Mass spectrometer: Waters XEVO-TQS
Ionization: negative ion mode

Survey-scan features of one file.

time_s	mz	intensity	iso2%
80	97.114	1.9e6	-
80	236.587	1.9e6	-
80	146.937	1.9e6	-
80	203.418	1.7e6	-
80	255.413	1.5e6	-
80	190.867	1.4e6	-
80	207.836	9.4e5	-
82	60.930	7.5e6	-
82	61.251	5.9e6	-
82	132.785	5.1e6	-
82	61.443	4.3e6	-
82	233.066	4.1e6	-
82	282.883	3.4e6	-
82	324.887	3.4e6	-
82	161.858	2.7e6	-
82	96.730	2.6e6	-
82	159.745	2.5e6	-
82	135.346	2.3e6	-
82	236.972	2.1e6	-
82	313.681	2.0e6	-
82	339.293	1.9e6	-
82	325.655	1.6e6	-
82	296.713	1.6e6	-
82	324.630	1.5e6	-
82	231.209	1.5e6	-
82	255.029	1.3e6	-
82	135.410	1.0e6	-
82	283.587	1.0e6	-
84	61.891	8.6e6	-
84	62.147	7.4e6	-
84	61.571	6.0e6	-
84	94.809	5.8e6	-
84	136.243	5.0e6	-
84	134.642	4.4e6	-
84	325.015	4.3e6	-
84	135.154	4.2e6	-
84	132.465	3.6e6	-
84	324.951	3.5e6	-
84	137.139	3.2e6	-
84	135.282	2.9e6	-
84	134.194	2.4e6	-
84	136.883	2.4e6	-
84	60.418	2.3e6	-
84	95.385	2.2e6	-
84	237.100	2.1e6	-
84	160.193	1.9e6	-
84	161.602	1.8e6	-
84	154.750	1.8e6	-
84	338.781	1.7e6	-
84	339.037	1.5e6	-
86	132.913	4.8e6	-
86	212.255	3.0e6	-
86	146.681	2.4e6	-
86	276.480	2.3e6	-
86	114.726	1.7e6	-
86	161.410	1.6e6	-
86	161.922	1.4e6	-
86	314.002	1.4e6	-
86	96.794	1.3e6	-
88	276.031	4.2e6	-
88	275.967	3.8e6	-
88	275.775	3.1e6	-
88	276.608	2.8e6	-
88	275.903	2.8e6	-
88	276.416	2.0e6	-
88	283.523	1.4e6	-
88	225.254	1.0e6	-
92	136.627	2.4e6	-
92	339.421	2.2e6	-
94	225.638	1.9e6	-
94	282.819	1.7e6	-
94	219.234	1.5e6	-
96	218.978	3.0e6	-
96	283.075	2.9e6	-
96	255.221	2.4e6	-
96	223.397	1.7e6	-
96	223.781	1.6e6	-
96	296.777	1.3e6	-
98	236.459	1.8e6	-
98	234.218	1.6e6	-
98	212.959	1.4e6	-
100	133.041	5.6e6	-
100	311.440	2.3e6	-
100	230.376	1.6e6	-
102	134.578	4.5e6	-
102	159.489	4.4e6	-
102	205.979	4.3e6	-
102	132.401	3.9e6	-
102	114.854	2.4e6	-
102	162.178	1.9e6	-
102	161.602	1.9e6	-
102	293.064	1.1e6	-
102	240.750	9.3e5	-
104	61.122	8.6e6	-
104	134.834	5.9e6	-
104	232.874	5.8e6	-
104	135.090	5.1e6	-
104	134.770	5.0e6	-
104	132.657	4.8e6	-
104	134.962	4.6e6	-
104	234.731	4.4e6	-
104	234.410	4.3e6	-
104	135.154	4.1e6	-
104	233.130	4.0e6	-
104	135.218	3.9e6	-
104	136.755	3.2e6	-
104	159.873	3.2e6	-
104	207.964	2.5e6	-
104	187.601	2.3e6	-
104	236.844	2.2e6	-
104	334.683	2.2e6	-
104	136.819	2.1e6	-
104	311.568	2.0e6	-
104	314.258	2.0e6	-
104	338.909	1.9e6	-
104	147.065	1.8e6	-
104	168.838	1.7e6	-
104	219.106	1.6e6	-
104	213.087	1.5e6	-
104	115.046	1.5e6	-
106	61.058	7.9e6	-
106	135.026	5.4e6	-
106	134.898	5.2e6	-
106	95.065	4.7e6	-
106	159.553	3.9e6	-
106	159.617	3.9e6	-
106	159.809	3.5e6	-
106	160.193	3.0e6	-
106	203.610	2.9e6	-
106	334.747	2.8e6	-
106	161.922	2.7e6	-
106	95.385	2.7e6	-
106	230.440	2.6e6	-
106	96.986	2.3e6	-
106	339.101	2.3e6	-
106	162.050	2.2e6	-
106	339.037	2.1e6	-
106	173.449	2.1e6	-
106	214.496	1.7e6	-
106	189.970	1.5e6	-
106	137.204	1.4e6	-
106	334.939	1.4e6	-
106	134.258	1.1e6	-
106	236.395	1.1e6	-
108	60.738	8.8e6	-
108	60.866	8.1e6	-
108	61.186	8.0e6	-
108	60.674	7.5e6	-
108	95.129	6.7e6	-
108	94.617	5.5e6	-
108	61.507	5.5e6	-
108	172.745	4.6e6	-
108	159.681	3.0e6	-
108	160.257	2.1e6	-
108	219.170	2.0e6	-
108	114.533	1.6e6	-
108	338.845	1.5e6	-
108	283.267	1.5e6	-
108	123.755	1.3e6	-
110	62.083	9.9e6	-
110	60.994	8.4e6	-
110	62.211	7.8e6	-
110	62.275	6.9e6	-
110	132.593	5.7e6	-
110	61.251	5.5e6	-
110	62.339	5.0e6	-
110	233.194	4.9e6	-
110	60.546	4.6e6	-
110	230.632	3.1e6	-
110	115.110	2.2e6	-
110	208.028	2.0e6	-
110	255.093	1.9e6	-
110	221.796	1.6e6	-
110	146.873	1.3e6	-
112	324.695	3.2e6	-
112	161.794	2.9e6	-
112	187.345	2.6e6	-
112	232.233	2.3e6	-
112	187.729	2.0e6	-
112	187.409	1.8e6	-
112	96.666	1.6e6	-
112	335.067	1.4e6	-
112	189.778	1.4e6	-
114	203.674	4.0e6	-
114	234.346	3.0e6	-
114	207.580	2.1e6	-
114	114.982	1.9e6	-
114	334.555	1.5e6	-
116	232.809	6.1e6	-
116	230.888	2.7e6	-
116	187.921	2.0e6	-
116	218.850	1.8e6	-
116	221.540	1.6e6	-
116	283.523	1.5e6	-
116	294.792	1.3e6	-
118	206.812	3.4e6	-
118	234.282	3.2e6	-
118	206.555	2.7e6	-
118	230.568	2.5e6	-
118	189.906	1.4e6	-
120	205.787	4.8e6	-
120	206.876	4.1e6	-
120	206.684	3.2e6	-
120	235.115	3.1e6	-
120	231.145	3.0e6	-
120	159.937	2.6e6	-
120	203.418	2.6e6	-
120	162.114	2.2e6	-
120	208.092	2.1e6	-
120	236.331	2.0e6	-
120	231.209	1.8e6	-
120	234.218	1.7e6	-
120	230.248	1.6e6	-
120	203.290	1.5e6	-
120	233.450	1.2e6	-
122	233.002	5.5e6	-
122	232.938	4.8e6	-
122	235.051	3.9e6	-
122	206.940	3.6e6	-
122	206.748	3.2e6	-
122	208.156	2.4e6	-
122	187.665	2.2e6	-
122	235.435	1.3e6	-
124	232.681	7.3e6	-
124	232.553	4.7e6	-
124	234.538	4.6e6	-
124	207.324	4.4e6	-
124	207.004	4.0e6	-
124	207.068	3.9e6	-
124	207.196	3.7e6	-
124	204.186	3.2e6	-
124	207.452	3.1e6	-
124	207.260	3.1e6	-
124	207.388	2.9e6	-
124	223.845	2.8e6	-
124	223.781	2.2e6	-
124	237.036	2.2e6	-
124	219.234	1.9e6	-
124	208.220	1.5e6	-
124	194.773	1.4e6	-
124	313.809	1.4e6	-
126	230.760	3.9e6	-
126	232.361	3.8e6	-
126	203.546	3.4e6	-
126	206.235	3.2e6	-
126	207.772	2.8e6	-
126	224.037	2.2e6	-
126	297.034	2.1e6	-
126	325.783	2.0e6	-
126	116.967	1.7e6	-
126	169.415	1.5e6	-
126	218.786	1.3e6	-
126	296.521	1.3e6	-
128	61.507	7.6e6	-
128	61.186	7.5e6	-
128	61.571	7.2e6	-
128	232.745	7.0e6	-
128	61.058	6.4e6	-
128	232.617	4.8e6	-
128	133.169	4.5e6	-
128	203.866	4.4e6	-
128	230.824	4.3e6	-
128	232.425	3.9e6	-
128	311.248	3.7e6	-
128	230.696	3.3e6	-
128	230.504	2.8e6	-
128	154.622	2.4e6	-
128	334.747	2.3e6	-
128	236.587	2.2e6	-
128	212.767	2.1e6	-
128	136.947	2.0e6	-
128	297.162	1.9e6	-
128	204.250	1.8e6	-
128	314.322	1.8e6	-
128	311.697	1.8e6	-
128	154.814	1.6e6	-
128	190.034	1.4e6	-
128	214.944	1.4e6	-
131	61.891	1.2e7	-
131	61.699	9.9e6	-
131	62.147	9.4e6	-
131	62.019	9.1e6	-
131	61.635	8.6e6	-
131	62.275	8.6e6	-
131	136.371	6.0e6	-
131	62.339	5.6e6	-
131	61.251	5.4e6	-
131	232.489	5.3e6	-
131	136.435	5.2e6	-
131	205.723	4.8e6	-
131	234.859	4.6e6	-
131	61.315	4.4e6	-
131	205.531	3.9e6	-
131	205.659	3.7e6	-
131	160.001	3.4e6	-
131	168.838	3.3e6	-
131	135.282	3.1e6	-
131	168.710	3.0e6	-
131	137.204	2.9e6	-
131	296.777	2.5e6	-
131	172.424	2.3e6	-
131	334.811	1.7e6	-
131	114.982	1.7e6	-
131	297.226	1.5e6	-
131	132.337	1.5e6	-
131	96.858	1.5e6	-
133	61.827	1.2e7	-
133	234.795	5.7e6	-
133	324.823	4.3e6	-
133	234.474	4.0e6	-
133	168.966	3.4e6	-
133	230.953	2.9e6	-
133	133.233	2.9e6	-
133	231.081	2.8e6	-
133	168.902	2.8e6	-
133	160.129	2.4e6	-
133	161.538	2.4e6	-
133	203.354	2.3e6	-
133	154.942	2.2e6	-
133	236.651	2.2e6	-
133	255.285	1.8e6	-
133	206.363	1.5e6	-
133	124.011	1.5e6	-
133	236.203	1.4e6	-
133	146.617	1.4e6	-
135	61.955	1.1e7	-
135	62.083	1.1e7	-
135	60.930	8.0e6	-
135	60.866	7.6e6	-
135	233.066	6.1e6	-
135	324.759	4.5e6	-
135	234.666	4.2e6	-
135	206.107	3.7e6	-
135	203.994	3.6e6	-
135	203.802	3.6e6	-
135	205.403	3.5e6	-
135	159.553	3.2e6	-
135	159.425	3.1e6	-
135	159.361	2.5e6	-
135	161.858	2.5e6	-
135	207.836	2.4e6	-
135	237.100	2.4e6	-
135	223.653	2.2e6	-
135	159.489	2.0e6	-
135	339.037	2.0e6	-
135	292.680	1.9e6	-
135	294.664	1.9e6	-
135	325.655	1.8e6	-
135	188.177	1.7e6	-
135	338.973	1.7e6	-
135	233.386	1.6e6	-
135	146.489	1.6e6	-
135	204.314	1.6e6	-
135	124.204	1.5e6	-
135	294.536	1.5e6	-
135	155.070	1.4e6	-
137	136.115	1.0e7	-
137	60.610	5.8e6	-
137	205.915	5.2e6	-
137	205.851	4.9e6	-
137	132.529	4.8e6	-
137	136.499	3.8e6	-
137	203.930	3.7e6	-
137	205.467	3.6e6	-
137	204.122	3.1e6	-
137	203.482	3.0e6	-
137	235.243	2.7e6	-
137	207.516	2.5e6	-
137	169.094	2.5e6	-
137	161.602	2.3e6	-
137	136.627	2.1e6	-
137	137.139	2.1e6	-
137	223.589	2.1e6	-
137	95.385	2.0e6	-
137	162.178	1.6e6	-
137	162.242	1.6e6	-
137	224.101	1.4e6	-
139	234.602	4.5e6	-
139	234.923	4.3e6	-
139	234.987	4.1e6	-
139	205.595	4.0e6	-
139	235.179	3.3e6	-
139	231.017	2.9e6	-
139	236.716	2.6e6	-
139	236.523	2.6e6	-
139	310.736	2.1e6	-
139	236.395	1.9e6	-
139	207.580	1.8e6	-
139	161.666	1.7e6	-
139	223.333	1.5e6	-
141	514.403	9.2e6	-
141	514.339	6.1e6	-
141	513.955	5.5e6	-
141	514.787	5.3e6	-
141	514.851	3.8e6	-
141	146.553	2.0e6	-
141	215.072	1.7e6	-
141	146.745	1.6e6	-
143	339.293	2.0e6	-
143	236.908	2.0e6	-
